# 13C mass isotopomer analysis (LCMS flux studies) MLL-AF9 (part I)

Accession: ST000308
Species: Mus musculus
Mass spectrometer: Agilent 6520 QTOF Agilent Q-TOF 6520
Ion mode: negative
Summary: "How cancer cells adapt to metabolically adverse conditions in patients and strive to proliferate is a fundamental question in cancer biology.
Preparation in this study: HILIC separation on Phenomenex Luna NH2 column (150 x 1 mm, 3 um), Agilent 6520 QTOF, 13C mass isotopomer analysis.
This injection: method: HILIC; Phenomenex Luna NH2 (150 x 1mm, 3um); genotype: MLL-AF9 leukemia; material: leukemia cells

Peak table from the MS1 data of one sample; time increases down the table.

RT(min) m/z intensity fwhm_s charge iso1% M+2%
1.85 609.290 1.8e3 15 - - -
1.85 571.317 1.7e3 13 - - -
1.85 447.346 1.4e3 9 - - -
1.85 333.222 1.3e3 13 - - -
1.85 572.317 1.2e3 14 - - -
1.87 515.281 3.7e3 35 1 44 57
1.87 405.298 3.4e3 10 - - -
1.87 369.243 2.0e3 14 - - -
1.87 533.123 1.8e3 13 - - -
1.87 608.291 1.7e3 15 - - -
1.87 636.213 1.5e3 10 - - -
1.87 436.291 1.4e3 7 - - -
1.87 211.082 1.2e3 14 - - -
1.88 375.274 3.3e3 21 - - -
1.88 808.580 3.2e3 10 1 35 -
1.88 297.243 2.4e3 13 - - -
1.88 371.278 1.8e3 12 - - -
1.88 530.302 1.7e3 16 - - -
1.88 459.338 1.6e3 7 - - -
1.88 412.254 1.5e3 14 - - -
1.88 299.256 1.4e3 12 - - -
1.88 821.488 1.2e3 10 - - -
1.90 818.490 3.9e3 19 - - -
1.90 519.109 3.5e3 15 1 47 -
1.90 61.018 3.2e3 19 - - -
1.90 425.287 2.0e3 11 - - -
1.90 343.168 1.7e3 5 - - -
1.90 466.304 1.4e3 15 - - -
1.90 553.334 1.4e3 12 - - -
1.90 438.290 1.3e3 14 - - -
1.90 373.291 1.2e3 10 - - -
1.92 392.291 3.5e3 17 - - -
1.92 463.324 3.3e3 18 - - -
1.92 792.574 2.4e3 11 1 59 -
1.93 768.554 4.0e3 18 1 57 30
1.93 437.294 3.7e3 10 - - -
1.93 776.562 2.8e3 11 - - -
1.93 175.043 2.6e3 8 - - -
1.93 361.255 1.9e3 13 - - -
1.93 665.300 1.6e3 18 - - -
1.93 554.342 1.6e3 7 - - -
1.93 219.170 1.2e3 10 - - -
1.95 830.623 4.4e3 12 1 53 52
1.95 778.576 2.4e3 18 1 70 -
1.95 724.492 1.9e3 12 2 92 -
1.95 766.532 1.7e3 13 - - -
1.95 467.169 1.5e3 20 - - -
1.95 474.375 1.4e3 9 - - -
1.95 554.334 1.3e3 18 - - -
1.97 873.704 2.5e3 16 - - -
1.97 509.356 2.3e3 18 - - -
1.97 311.292 1.5e3 11 - - -
1.98 539.321 4.0e3 8 1 38 -
1.98 871.694 3.0e3 14 - - -
1.98 804.601 2.3e3 14 1 52 -
1.98 170.027 2.2e3 16 - - -
1.98 874.689 1.7e3 17 - - -
1.98 510.365 1.3e3 15 - - -
2.00 810.680 2.9e3 10 1 60 -
2.00 793.311 2.7e3 15 - - -
2.00 756.578 2.5e3 18 - - -
2.00 794.308 2.3e3 7 1 45 -
2.00 477.354 2.2e3 8 - - -
2.00 794.568 2.1e3 16 - - -
2.00 858.623 2.1e3 20 1 53 57
2.00 765.400 1.9e3 22 - - -
2.00 729.426 1.7e3 12 1 58 -
2.00 870.698 1.7e3 9 - - -
2.00 401.325 1.5e3 7 - - -
2.00 623.579 1.4e3 7 - - -
2.00 772.583 1.4e3 20 - - -
2.00 866.669 1.3e3 15 - - -
2.00 558.501 1.2e3 23 - - -
2.02 796.567 4.9e3 17 - - -
2.02 459.366 3.6e3 18 1 31 -
2.02 757.609 3.3e3 11 1 55 -
2.02 780.572 3.1e3 19 1 54 -
2.02 782.640 3.1e3 8 1 47 35
2.02 798.569 2.6e3 23 - - -
2.02 625.506 2.4e3 8 - - -
2.02 834.619 1.9e3 24 1 67 -
2.02 333.227 1.6e3 8 - - -
2.02 836.633 1.4e3 10 - - -
2.02 773.600 1.4e3 20 - - -
2.02 511.359 1.3e3 11 - - -
2.02 923.517 1.3e3 8 - - -
2.02 574.492 1.3e3 23 - - -
2.02 373.304 1.2e3 14 - - -
2.02 501.413 1.2e3 17 - - -
2.02 314.080 1.2e3 11 - - -
2.03 673.526 4.6e3 10 1 58 104
2.03 790.598 3.6e3 25 1 51 64
2.03 695.657 3.2e3 26 - - -
2.03 673.613 3.2e3 6 - - -
2.03 689.393 1.9e3 9 - - -
2.03 575.451 1.7e3 9 - - -
2.03 345.112 1.4e3 5 - - -
2.03 129.091 1.4e3 27 - - -
2.03 786.672 1.4e3 18 - - -
2.03 240.059 1.2e3 20 - - -
